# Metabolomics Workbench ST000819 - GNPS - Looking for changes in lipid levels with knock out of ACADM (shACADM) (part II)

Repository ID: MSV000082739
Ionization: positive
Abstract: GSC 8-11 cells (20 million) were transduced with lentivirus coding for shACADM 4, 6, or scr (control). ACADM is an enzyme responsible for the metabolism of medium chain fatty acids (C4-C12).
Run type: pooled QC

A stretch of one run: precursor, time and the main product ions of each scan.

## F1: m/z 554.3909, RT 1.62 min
(496.337,100) (184.072,14) (554.391,14) (478.328,9) (104.108,3)

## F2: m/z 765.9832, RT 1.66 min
(518.321,100) (765.985,29) (459.249,17) (104.107,2) (496.333,2)

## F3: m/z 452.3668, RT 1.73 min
(389.341,100) (417.337,98) (279.234,59) (399.324,47) (435.351,37) (239.148,29) (85.028,12) (81.074,7) (435.167,7) (187.146,7) (435.321,6) (391.347,6) (291.233,6) (305.252,5) (149.128,5) (89.060,5) (177.173,5) (135.119,4)

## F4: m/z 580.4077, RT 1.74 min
(522.353,100) (580.406,15) (184.073,11) (504.344,7) (104.108,3)

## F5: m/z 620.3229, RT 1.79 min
(620.322,100) (560.300,11) (184.072,8) (504.277,7) (457.200,4) (104.108,3) (501.230,3) (445.202,2) (321.211,2) (162.946,1) (522.354,1) (441.200,1) (465.174,1) (560.368,1) (603.452,1)

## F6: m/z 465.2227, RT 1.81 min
(235.147,100) (331.146,53) (465.223,46) (220.123,28) (237.162,21) (448.348,19) (430.341,14) (223.149,13) (281.109,11) (313.132,10) (197.071,9) (299.118,8) (259.014,7) (224.174,7) (225.067,7) (119.085,6) (412.329,5) (205.160,5)

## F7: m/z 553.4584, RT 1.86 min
(553.453,100) (419.179,13) (536.403,13) (521.330,13) (88.113,10) (493.340,9) (59.063,8) (493.243,8) (536.325,7) (184.074,6) (536.454,6) (480.322,6) (480.349,6) (535.395,6) (238.169,5) (295.224,5) (535.433,5) (59.071,5)

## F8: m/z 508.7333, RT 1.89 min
(367.285,100) (184.078,94) (251.203,56) (491.370,37) (455.360,27) (59.070,26) (104.107,25) (171.113,22) (132.139,19) (223.174,19) (166.066,16) (249.192,13) (86.101,12) (491.311,9)

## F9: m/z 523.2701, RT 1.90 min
(184.073,100) (505.349,55) (185.075,29) (104.108,21) (523.267,10) (105.111,5) (124.999,5) (340.291,4) (505.421,4) (521.684,3) (86.097,3) (59.064,3)

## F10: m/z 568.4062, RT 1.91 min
(510.355,100) (568.410,16) (184.073,11) (492.346,7) (104.107,3)

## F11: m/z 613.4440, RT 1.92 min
(613.443,100) (578.483,68) (560.474,11) (596.496,10) (482.363,3) (512.363,2) (279.231,2) (577.480,2) (511.361,2) (596.258,1) (165.130,1) (542.468,1) (297.244,1) (280.231,1) (335.217,1) (406.372,1) (333.170,1) (595.497,1)

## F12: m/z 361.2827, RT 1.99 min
(59.064,100) (361.284,86) (240.988,6) (164.078,5) (343.276,5) (269.303,4) (320.194,4) (301.036,3) (163.073,3) (344.286,2) (257.010,1) (344.268,1) (326.167,1) (326.282,1) (106.035,1) (280.227,1) (344.145,1)

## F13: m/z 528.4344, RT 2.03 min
(528.436,100) (329.207,17) (328.206,15) (511.194,9) (327.202,8) (511.406,8) (469.270,7) (133.085,6) (89.061,3) (472.108,3) (134.088,3) (177.111,2) (455.126,2) (178.117,2) (511.354,1) (135.090,1) (104.107,1) (223.150,1)

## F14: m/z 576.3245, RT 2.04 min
(576.328,100) (531.275,49) (88.114,23) (119.086,20) (397.202,8) (263.128,8) (133.065,4) (411.181,4) (307.117,3) (235.147,1) (243.101,1) (433.154,1) (135.080,1) (574.482,1) (261.112,1) (237.165,1)

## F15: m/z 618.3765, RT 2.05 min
(618.375,100) (88.113,41) (531.275,6) (119.085,2) (88.076,1) (616.403,1) (397.200,1) (263.125,1)

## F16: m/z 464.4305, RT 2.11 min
(292.299,100) (464.431,90) (171.138,75) (446.302,60) (88.113,59) (310.309,53) (447.340,28) (429.340,20) (390.273,11) (345.207,7) (401.341,7) (411.315,7) (393.318,6) (223.163,5) (343.020,5) (411.332,5) (401.324,4) (447.112,4)

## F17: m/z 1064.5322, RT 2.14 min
(576.326,100) (546.352,19) (534.396,15) (1064.541,14) (531.270,10) (533.337,6) (533.312,5) (534.371,5) (534.296,4) (553.247,4) (532.364,4) (524.370,4) (532.333,3) (1004.631,3) (534.331,3) (1028.622,2) (556.258,2) (547.337,2)

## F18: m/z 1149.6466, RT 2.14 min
(619.382,100) (618.376,94) (618.476,13) (1149.641,11) (88.113,6) (619.498,5) (617.454,5) (619.472,4) (554.269,4) (531.265,3) (546.367,3) (553.243,2) (547.357,2) (546.344,2) (619.311,2) (617.483,2) (532.271,2) (893.494,2)

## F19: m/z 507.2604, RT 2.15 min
(490.219,100) (434.155,72) (378.093,67) (377.092,33) (321.027,17) (433.153,17) (322.032,14) (147.020,5) (336.180,5) (280.118,3) (272.210,2) (489.220,2) (335.175,2) (241.061,2) (175.016,2) (148.022,1) (223.050,1) (216.146,1)

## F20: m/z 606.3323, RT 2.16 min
(546.352,100) (487.278,20) (118.123,7) (341.305,4) (146.980,4) (589.445,3) (571.427,2) (184.074,2) (548.366,2) (553.427,1) (589.304,1)

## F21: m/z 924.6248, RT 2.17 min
(394.352,100) (377.326,52) (924.611,21) (195.121,20) (546.352,18) (864.600,4) (531.267,4) (864.562,3) (487.282,3) (393.117,2) (865.465,2) (548.299,2) (531.281,2) (554.245,1) (553.237,1) (741.498,1) (435.373,1) (133.088,1)

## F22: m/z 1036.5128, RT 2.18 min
(531.273,100) (548.301,39) (506.358,11) (562.323,11) (547.354,9) (546.346,9) (548.273,8) (397.201,7) (547.265,7) (548.381,4) (411.183,4) (780.248,4) (307.119,3) (119.085,3) (487.298,3) (263.127,3) (569.232,3) (546.362,3)

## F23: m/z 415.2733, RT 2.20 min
(295.194,100) (355.216,30) (313.206,4) (119.087,2)

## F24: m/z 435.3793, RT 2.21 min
(435.375,100) (59.063,19) (417.337,11) (377.199,6) (347.297,5) (395.216,3) (389.346,3) (399.322,3) (228.999,3) (103.086,2) (400.331,2) (399.296,2) (399.348,2) (183.043,2) (379.112,2) (377.246,1) (377.182,1) (279.220,1)

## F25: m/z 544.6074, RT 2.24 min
(485.260,100) (104.109,45) (527.336,39) (506.365,25) (184.074,21) (514.827,19) (473.426,19) (526.397,19) (509.456,18) (514.805,16) (339.288,14) (507.348,14) (527.465,13) (526.315,13) (448.281,12) (231.205,12) (491.450,12) (119.086,12)

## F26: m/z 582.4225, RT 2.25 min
(524.370,100) (582.424,14) (184.073,12) (506.361,8) (104.108,2)

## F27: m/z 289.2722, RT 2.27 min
(254.217,100) (272.230,86) (272.137,76) (236.208,47) (107.072,28) (191.181,25) (271.232,25) (208.209,22) (272.188,20) (57.071,18) (271.189,15) (89.063,14) (162.131,12) (148.115,11) (117.071,10) (257.216,10) (102.127,9) (218.185,9)

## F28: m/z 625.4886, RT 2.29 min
(524.369,100) (625.494,40) (525.377,20) (184.073,8) (563.322,7) (506.359,5) (526.385,3) (104.107,3) (590.464,2) (507.363,2) (565.308,1) (546.353,1) (608.477,1)

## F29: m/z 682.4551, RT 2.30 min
(622.336,100) (554.333,41) (682.452,15) (562.314,6) (104.107,4) (524.373,4) (506.290,3) (459.215,2) (605.199,2) (503.246,2) (447.212,2) (546.339,1) (262.083,1) (620.350,1) (524.799,1)

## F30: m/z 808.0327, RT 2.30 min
(546.352,100) (808.032,31) (487.278,18) (104.108,2) (547.351,1)

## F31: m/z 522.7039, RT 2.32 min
(184.069,100) (504.326,35) (104.107,25) (504.401,23) (505.425,19) (504.343,9) (449.149,9) (487.368,5) (159.116,3)

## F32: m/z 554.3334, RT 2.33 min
(554.335,100) (546.358,28) (496.335,27) (537.418,23) (496.375,14) (501.387,14) (104.107,9) (487.266,8) (371.100,8) (519.418,7) (483.395,6) (519.451,5) (478.342,5) (412.199,4) (506.291,4) (503.266,4) (377.094,4) (524.782,4)

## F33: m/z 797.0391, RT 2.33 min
(546.352,100) (524.370,77) (797.038,36) (487.280,15) (184.073,5) (506.362,5) (104.107,4) (525.370,2) (538.395,1) (627.469,1) (547.356,1) (544.607,1)

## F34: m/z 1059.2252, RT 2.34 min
(1059.220,100) (1048.734,25) (1047.730,24) (524.370,7) (546.349,4) (525.374,2) (547.355,1) (487.274,1) (538.384,1) (184.073,1) (797.537,1)

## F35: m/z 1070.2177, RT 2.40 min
(1070.210,100) (546.353,66) (547.357,18) (487.281,15) (488.280,2) (805.027,2) (104.109,1) (524.371,1) (538.391,1)

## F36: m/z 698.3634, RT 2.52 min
(638.309,100) (582.245,28) (698.364,26) (637.306,10) (581.242,7) (526.182,5) (525.178,2) (639.305,1) (59.064,1)

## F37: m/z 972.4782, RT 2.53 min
(637.302,100) (654.330,40) (972.478,32) (581.241,16) (638.309,4) (525.176,2) (655.332,1)

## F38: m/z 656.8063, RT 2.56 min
(637.305,100) (639.312,83) (656.809,38) (581.243,31) (583.249,30) (654.328,18) (640.311,13) (525.178,8) (582.248,7) (527.187,6) (648.295,4) (638.310,4) (584.254,4) (526.184,3) (337.023,2) (393.085,2) (338.026,1) (394.094,1)

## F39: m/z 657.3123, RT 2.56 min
(640.315,100) (584.252,28) (637.304,13) (638.309,12) (583.248,10) (581.241,5) (528.190,5) (582.245,4) (639.312,3) (527.187,3) (655.340,2) (654.331,2) (526.184,1) (395.091,1) (525.182,1)

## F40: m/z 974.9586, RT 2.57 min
(637.304,100) (974.959,82) (659.287,66) (654.331,24) (638.310,17) (581.241,14) (639.312,8) (966.443,6) (640.314,5) (655.334,3) (656.334,3) (660.293,2) (582.242,2) (525.176,2) (641.320,2) (583.246,1) (657.337,1)

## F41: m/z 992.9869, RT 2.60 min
(637.301,100) (695.357,76) (654.332,20) (992.984,17) (581.239,8) (696.364,2) (525.178,2) (59.066,2) (962.970,2) (638.302,2) (659.292,1)

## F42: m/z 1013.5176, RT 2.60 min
(974.926,100) (736.408,52) (637.306,50) (654.325,9) (975.423,8) (974.433,8) (659.285,7) (581.242,6) (638.307,6) (893.266,5) (376.319,4) (735.272,3) (737.409,3) (983.422,3) (377.334,2) (100.113,2) (377.309,2) (695.368,2)

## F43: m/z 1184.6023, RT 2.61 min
(531.273,100) (1184.596,47) (637.305,10) (548.300,10) (397.200,6) (654.330,4) (411.179,3) (119.086,3) (307.118,2) (263.128,1)

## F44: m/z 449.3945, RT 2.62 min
(431.354,100) (413.342,74) (403.358,71) (59.063,39) (337.026,27) (432.355,25) (307.229,17) (393.080,13) (133.063,11) (301.252,9) (395.338,9) (277.213,9) (403.381,8) (293.251,7) (393.097,6) (315.232,6) (287.238,5) (261.261,5)

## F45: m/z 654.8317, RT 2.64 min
(637.303,100) (638.308,64) (581.241,49) (582.245,20) (525.179,14) (526.183,5) (337.023,5) (393.086,4) (654.830,3) (469.117,3)

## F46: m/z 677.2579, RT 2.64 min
(677.261,100) (617.176,14) (659.285,3) (616.179,2) (641.473,2) (184.072,2) (617.431,1) (347.229,1) (639.469,1) (641.449,1) (617.407,1) (582.260,1) (617.469,1)

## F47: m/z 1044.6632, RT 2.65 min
(637.301,100) (408.366,80) (654.332,44) (391.340,44) (984.530,20) (1044.671,12) (195.121,12) (659.282,10) (391.281,10) (974.922,9) (984.504,8) (581.242,7) (660.295,6) (974.950,4) (984.460,3) (408.297,3) (1014.484,3) (638.292,2)

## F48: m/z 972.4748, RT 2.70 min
(637.307,100) (972.475,50) (654.332,32) (581.251,9) (335.126,5) (660.292,4) (638.314,3) (336.130,3) (335.253,3) (912.242,2) (912.556,2) (554.253,2) (553.257,2) (335.214,2) (638.288,2) (581.228,2) (336.271,2) (912.298,1)

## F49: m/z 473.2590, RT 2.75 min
(473.265,100) (324.326,32) (59.062,18) (455.399,5) (353.253,2) (424.133,2) (413.270,2) (88.109,2) (455.338,1) (243.131,1) (88.117,1) (119.089,1)

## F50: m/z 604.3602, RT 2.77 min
(604.360,100) (74.098,17) (531.274,15) (323.279,5) (397.197,5) (324.280,5) (119.084,3) (587.471,3) (544.269,2) (463.343,2) (411.170,1) (88.113,1) (59.065,1) (307.114,1) (292.196,1) (427.311,1) (602.601,1) (587.352,1)

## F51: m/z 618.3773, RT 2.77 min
(618.376,100) (88.113,33) (531.274,11) (88.077,2) (119.086,2) (340.257,2) (397.195,2) (338.243,1) (337.234,1) (339.255,1) (263.129,1) (560.359,1) (558.333,1) (501.301,1) (616.490,1) (133.063,1) (477.351,1) (411.186,1)

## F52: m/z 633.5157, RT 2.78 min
(633.519,100) (59.063,14) (103.088,3) (353.197,2) (102.128,2) (531.285,1) (355.213,1) (616.491,1) (573.308,1) (631.539,1) (570.342,1) (534.284,1) (573.236,1) (103.132,1)

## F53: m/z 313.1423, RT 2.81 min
(149.023,100) (91.055,69) (313.143,60) (205.084,33) (296.230,16) (59.063,8) (278.222,7) (239.069,5) (295.223,5) (296.194,4) (121.027,4) (212.134,3) (296.267,2) (281.245,2) (277.214,2) (137.136,2) (95.090,2) (271.172,2)

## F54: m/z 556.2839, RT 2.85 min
(539.254,100) (159.080,16) (556.278,12) (483.193,9) (231.077,5) (175.016,4) (253.122,3) (107.050,2) (373.101,2) (371.231,1) (131.085,1) (357.069,1)

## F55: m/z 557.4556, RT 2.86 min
(540.258,100) (557.457,29) (159.079,10) (484.195,8) (160.083,5) (175.014,3) (231.076,3) (539.452,3) (521.437,2) (232.081,2) (253.124,2) (254.126,1) (131.083,1) (144.055,1) (483.195,1) (107.050,1)

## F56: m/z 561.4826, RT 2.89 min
(561.485,100) (543.483,6) (449.374,5) (525.481,4) (543.463,2) (59.062,2)

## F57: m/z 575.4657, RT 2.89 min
(575.465,100) (433.151,92) (557.453,37) (377.091,13) (335.180,7) (321.024,7) (539.440,6) (223.051,4) (461.358,4) (279.109,4) (433.326,4) (271.206,4) (447.344,4) (507.227,3) (521.438,3) (531.280,3) (335.162,3) (403.361,3)

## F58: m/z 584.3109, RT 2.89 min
(584.313,100) (539.255,70) (159.078,15) (483.193,11) (567.463,10) (549.466,9) (231.075,7) (175.017,6) (567.439,6) (531.450,4) (567.488,3) (549.444,3) (371.231,3) (521.462,3) (251.201,3) (107.051,3) (141.072,2) (415.354,2)

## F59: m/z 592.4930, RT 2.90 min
(575.464,100) (557.453,74) (592.485,45) (539.447,17) (279.231,12) (403.357,12) (521.430,6) (475.378,5) (433.152,4) (534.345,3) (389.338,3) (441.371,2) (265.213,2) (389.352,2) (574.456,2) (529.441,2) (417.327,2) (461.372,2)

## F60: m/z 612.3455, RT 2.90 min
(577.482,100) (595.493,91) (612.342,86) (279.232,56) (297.240,48) (559.478,37) (315.251,33) (405.370,27) (541.464,11) (391.351,10) (74.099,9) (261.221,8) (245.225,7) (281.252,5) (375.362,5) (263.235,5) (243.210,5) (403.359,4)

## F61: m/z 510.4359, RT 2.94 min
(510.435,100) (493.405,64) (283.171,16) (184.073,16) (449.240,13) (508.812,9) (492.345,9) (104.106,9) (133.085,7) (447.382,6) (211.246,5) (469.308,5) (88.113,4) (177.111,4) (343.236,4) (102.124,3) (89.063,3) (492.423,3)

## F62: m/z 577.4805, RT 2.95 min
(532.275,100) (577.478,66) (559.466,32) (119.086,22) (398.207,9) (531.268,9) (263.131,7) (120.089,7) (541.459,6) (412.179,5) (463.375,5) (264.135,5) (435.158,5) (405.370,5) (397.197,4) (523.446,4) (133.064,4) (308.122,4)

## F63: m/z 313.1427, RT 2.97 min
(149.023,100) (91.055,83) (313.146,54) (205.086,37) (296.229,23) (278.222,9) (59.064,8) (296.192,7) (121.028,6) (122.063,5) (88.111,3) (249.213,3) (119.084,2) (101.120,2) (170.115,2) (170.036,2) (155.070,2) (151.115,2)

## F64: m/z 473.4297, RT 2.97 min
(88.113,100) (473.428,99) (59.064,10) (88.078,8) (413.260,3)

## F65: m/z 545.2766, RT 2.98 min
(435.169,100) (545.279,48) (229.001,31) (183.041,14) (379.104,9) (165.030,3) (98.984,1) (144.943,1) (361.103,1) (295.226,1) (265.177,1)

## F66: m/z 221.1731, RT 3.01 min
(161.097,100) (203.068,98) (203.109,80) (82.995,55) (137.070,44) (143.054,41) (59.058,39) (101.013,35) (179.034,34) (161.029,32) (121.067,31) (137.109,29) (83.089,29) (186.087,26) (100.971,25) (143.014,22) (107.057,19) (101.947,19)

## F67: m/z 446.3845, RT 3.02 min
(446.388,100) (59.063,21) (281.244,16) (165.092,7) (429.395,7) (317.275,7) (411.346,5) (263.235,5) (149.136,5) (429.353,4) (428.311,4) (299.247,3) (379.357,2) (361.289,2) (60.083,2) (109.099,2) (60.064,1) (60.070,1)

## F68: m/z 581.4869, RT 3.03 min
(581.487,100) (59.064,11) (545.496,10) (527.476,9) (564.479,8) (525.377,8) (546.500,6) (521.362,4) (563.479,3) (563.497,3) (524.356,3) (222.182,2) (121.102,2) (449.399,2) (563.393,1) (546.469,1) (545.470,1) (217.161,1)

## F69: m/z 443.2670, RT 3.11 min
(323.224,100) (443.266,52) (383.245,34) (309.209,33) (341.236,3) (327.221,1) (324.232,1) (383.180,1) (322.192,1) (401.253,1)

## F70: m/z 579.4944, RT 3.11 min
(579.491,100) (561.485,31) (543.483,8) (519.263,4) (417.375,3) (171.100,3) (525.472,3) (543.454,3) (419.347,3) (562.484,2) (263.232,2) (377.375,2) (403.361,2) (391.409,2) (519.297,2) (185.118,1) (525.450,1) (519.360,1)

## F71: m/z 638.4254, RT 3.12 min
(638.423,100) (59.064,12) (582.236,5) (621.304,4) (363.165,1) (419.232,1) (294.206,1) (293.206,1) (603.487,1) (603.501,1) (621.535,1) (581.258,1) (184.073,1)

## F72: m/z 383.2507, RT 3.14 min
(323.224,100) (383.252,43) (341.235,3)

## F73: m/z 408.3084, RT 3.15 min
(408.308,100) (250.176,86) (221.174,78) (149.023,32) (362.302,29) (266.170,28) (391.282,20) (249.205,13) (206.149,11) (81.020,11) (220.167,11) (278.205,11) (367.281,8) (164.103,8) (178.122,7) (192.132,6) (150.088,6) (222.183,6)

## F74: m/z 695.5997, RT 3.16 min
(351.306,100) (695.592,39) (635.451,9) (580.534,7) (350.305,2) (355.216,1)
